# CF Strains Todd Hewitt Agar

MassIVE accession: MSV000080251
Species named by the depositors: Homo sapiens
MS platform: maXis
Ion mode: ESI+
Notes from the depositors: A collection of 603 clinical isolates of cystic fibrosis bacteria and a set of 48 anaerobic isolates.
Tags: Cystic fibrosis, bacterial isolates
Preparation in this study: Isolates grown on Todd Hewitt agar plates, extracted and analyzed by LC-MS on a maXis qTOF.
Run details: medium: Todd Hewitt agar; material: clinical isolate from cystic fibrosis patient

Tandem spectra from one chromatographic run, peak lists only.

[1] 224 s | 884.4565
884.4543	100
472.2417	29
516.2852	29
710.3596	24
711.3627	24
440.2934	21
428.2100	18
439.2911	17
559.7879	16
597.2646	16
473.2406	15
376.2270	14
116.0709	14
629.2780	13
467.2328	13
517.2997	12
229.1022	11
466.2364	10

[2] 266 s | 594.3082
245.1136	100
583.3200	45
455.2667	18
229.1572	16
584.3316	14
173.1271	13
246.1169	12
244.1251	11
185.1625	11
342.1770	11
472.2924	10
230.1605	10
247.1120	10
566.2928	9
209.0924	9
116.0676	8
456.2709	8
359.2064	7

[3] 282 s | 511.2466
227.1141	100
255.1087	39
283.1020	31
228.1176	21
239.1394	19
284.1081	15
468.1918	14
138.1284	13
425.7477	13
123.9347	12
296.0987	12
368.0786	12
95.1092	12
446.2976	12
472.1747	12
209.1044	11
322.0704	11
337.1429	11

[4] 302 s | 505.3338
505.3339	100
111.0643	12
297.0281	10
207.1464	9
130.9986	9
367.1549	9
189.1551	8
149.0100	8
240.1005	7
252.9496	7
267.1042	7
236.0088	7
387.0103	7
274.1152	7
126.0549	6
342.1951	6
102.0897	6
126.9874	6

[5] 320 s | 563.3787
563.3779	100
345.0143	16
360.0251	14
267.9106	14
110.0839	13
447.7388	13
167.0249	13
279.2273	12
131.0017	11
255.1170	11
259.0726	10
382.1220	10
515.4332	10
471.0175	10
295.0820	10
324.9042	10
392.1427	10
198.1201	10

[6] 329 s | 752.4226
266.1510	100
509.3148	48
267.1554	35
284.1627	31
506.3032	17
315.1272	14
394.2297	14
484.8326	12
510.3095	12
160.0496	12
151.0042	12
548.3007	12
540.8042	11
613.2125	11
52.9259	11
220.9154	11
243.0607	11
359.1958	11

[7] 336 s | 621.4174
621.4187	100
404.1735	17
155.0692	16
151.0116	14
133.0621	14
367.1211	14
458.0998	13
211.1774	12
404.9652	11
84.0820	11
238.1488	11
266.1242	11
381.8969	11
522.2574	11
185.1008	11
348.0267	11
352.9542	11
385.2530	11

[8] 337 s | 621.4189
621.4156	100
118.0940	13
532.1293	13
540.0090	12
97.9939	12
301.1812	12
560.8698	11
412.7343	11
475.2114	11
388.1530	11
246.0792	10
277.0324	10
338.9484	10
338.0559	10
242.8963	9
229.1545	9
395.9702	9
175.0394	9

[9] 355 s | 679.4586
679.4588	100
283.9872	11
131.0014	11
334.1887	11
217.0907	10
433.0250	10
100.9858	10
355.9886	10
452.7322	10
140.0677	10
234.9563	10
419.2332	10
677.0126	10
457.0484	9
673.5773	9
289.0750	9
461.1587	9
400.2057	9

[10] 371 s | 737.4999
737.5040	100
437.1955	23
438.1982	23
151.0261	19
488.2746	15
166.9838	15
608.7850	13
393.1825	13
420.1460	13
621.9316	13
562.0476	13
115.0399	12
411.2577	12
506.8623	12
522.1387	12
597.5220	12
353.2248	11
312.1923	11

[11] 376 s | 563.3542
294.1827	100
292.1727	44
294.2148	29
312.2007	26
293.9627	20
295.1884	20
226.0175	15
436.9184	14
218.0761	14
125.1526	14
414.1206	14
259.0883	13
392.9500	13
204.0905	12
129.1018	12
293.1657	12
302.9569	12
311.3356	12

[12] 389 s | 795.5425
795.5403	100
100.9500	12
508.9321	11
701.8950	11
485.9229	10
397.1420	10
630.9571	10
792.2337	9
793.5156	9
559.2610	8
693.9073	8
117.0938	8
504.6851	8
301.1157	8
775.5201	8
208.0056	7
458.9890	7
782.0107	7

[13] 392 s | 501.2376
335.1516	100
409.1846	75
353.1627	43
317.1386	19
354.1570	17
328.9403	13
336.1537	13
167.0222	13
194.0667	12
164.0069	12
499.3924	12
143.1002	12
481.3454	12
95.0410	11
251.1442	11
301.2569	11
282.9130	11
317.1996	11

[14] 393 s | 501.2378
335.1567	100
317.1414	50
336.1601	41
353.1635	36
409.1876	31
354.1703	30
314.1164	16
411.1799	15
363.2041	14
354.1274	14
102.0515	14
299.7133	13
308.2741	13
129.1063	13
353.2027	13
446.2213	12
318.1422	12
259.1684	12

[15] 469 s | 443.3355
443.3323	100
283.2581	22
181.1219	16
340.3228	11
341.3292	10
310.1478	10
153.1145	9
293.1451	9
380.2003	9
282.2813	9
441.4002	8
176.0691	7
130.0703	7
221.0895	7
102.0936	6
440.4072	6
226.9538	6
300.2915	6

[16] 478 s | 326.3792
172.0775	100
159.0676	97
79.0554	68
229.8804	65
98.1298	63
186.2177	51
185.0871	50
180.0509	49
198.0976	44
169.0969	43
324.2380	42
146.0258	40
142.9410	38
186.0891	36
173.0882	34
153.0040	26
137.0936	21

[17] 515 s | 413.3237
413.3210	100
80.9543	12
160.1022	12
242.8559	11
327.0740	11
120.0898	10
174.0518	10
289.8937	9
241.2076	9
248.1416	9
340.1168	8
215.1853	8
411.4832	8
219.1401	8
301.1535	6
369.2260	6
190.1735	5

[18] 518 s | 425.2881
425.2888	100
258.9700	3
255.1358	2
162.0500	2
165.1699	2
146.0618	2
230.8156	2
164.9962	2
211.9433	2
411.7374	2
272.7937	2
320.9958	2
346.7664	2
170.9995	2
152.0710	2
184.9005	2
371.3032	2
84.0819	1

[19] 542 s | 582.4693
368.3514	100
311.2931	35
369.3594	30
251.1347	25
421.2600	23
325.2083	22
582.4777	22
123.1143	18
445.2933	17
538.3560	17
339.0176	16
128.1075	15
115.0355	15
286.9799	15
171.0635	14
84.0836	14
88.0652	14
102.0896	14

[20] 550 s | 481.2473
481.2461	100
439.8688	16
159.0824	14
82.9499	12
90.9748	12
425.2129	12
228.8562	12
101.9569	12
479.2927	11
126.0993	11
313.1688	10
284.1779	10
437.3749	10
243.8386	10
139.1116	10
247.2089	10
275.0898	9
284.8150	9

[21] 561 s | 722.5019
685.4368	100
578.5281	12
577.5178	11
686.4416	10
495.2643	8
580.5314	8
607.3975	7
663.4500	7
552.3354	7
313.2855	5
175.1315	5
85.1021	5
255.1158	5
296.1346	5
447.9447	5
121.0984	4
239.2327	4
265.2520	4

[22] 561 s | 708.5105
607.3926	100
551.3307	75
663.4579	73
495.2699	52
664.4692	39
608.4000	26
496.2592	25
439.1946	25
353.2827	20
284.8133	17
609.4039	17
552.3265	16
340.8398	14
564.5045	14
608.4862	14
233.1776	13
609.4723	13
49.0276	13

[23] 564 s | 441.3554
441.3535	100
318.1315	22
424.3655	16
352.6848	16
95.0856	16
130.1225	16
345.1691	15
422.4185	13
102.0977	12
131.0835	12
87.0404	12
193.1236	12
387.1784	12
280.2345	11
294.3617	11
329.2754	11
233.1469	10
400.3214	10

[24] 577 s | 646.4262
646.4297	100
586.4163	21
534.3025	17
459.2724	15
241.1047	15
280.1580	14
234.1518	13
211.1051	11
308.9660	11
515.3161	11
262.1466	11
363.2046	10
158.9601	10
217.1556	10
403.1909	10
210.0695	9
227.1250	9
252.1696	9

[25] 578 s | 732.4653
732.4662	100
687.4395	79
688.4455	37
175.1331	26
184.0737	26
309.1310	25
233.1531	24
672.4536	23
344.1654	23
551.3209	21
218.1555	20
729.0132	19
271.1873	18
686.4367	18
267.1421	17
671.4540	17
319.0435	17
558.3071	17

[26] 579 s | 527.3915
527.3932	100
165.0525	20
283.2613	14
93.0746	13
525.4691	12
143.0147	11
333.6552	11
104.0574	11
243.1226	11
470.1246	11
345.3576	11
184.8923	10
387.3389	10
130.0387	9
168.0618	9
218.1290	9
323.0471	9
312.2625	9

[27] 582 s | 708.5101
551.3293	100
663.4534	75
607.3932	53
608.3918	44
495.2662	37
664.4544	33
552.3317	20
553.3387	18
439.1997	15
665.4667	13
708.5099	10
496.2694	9
609.4020	9
118.0940	6
564.4979	6
495.3387	6
497.2778	5
326.9137	5

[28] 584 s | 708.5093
663.4509	100
607.3891	78
551.3272	62
495.2663	30
608.3891	27
664.4518	24
665.4543	15
552.3256	14
495.3391	12
665.5420	9
609.4054	8
496.2695	7
705.3104	7
608.4901	6
440.2065	6
552.3876	6
439.1993	6
197.1107	6

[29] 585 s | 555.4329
236.1272	100
254.1382	85
391.2855	45
234.1129	28
208.1314	27
190.1201	25
386.2258	24
218.1151	23
279.1526	20
500.3761	20
334.1217	18
163.1110	18
255.1445	17
536.3604	16
236.1529	15
304.1654	15
237.1767	15
390.1525	15

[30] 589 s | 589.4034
199.1309	100
200.1309	15
413.2625	14
201.1352	9
378.2287	9
587.5424	6
565.8816	6
95.0896	6
327.3361	5
587.4484	5
459.3687	5
203.1798	4
371.2425	4
206.2007	4
567.8837	4
202.1417	4
141.9802	4
460.3278	4
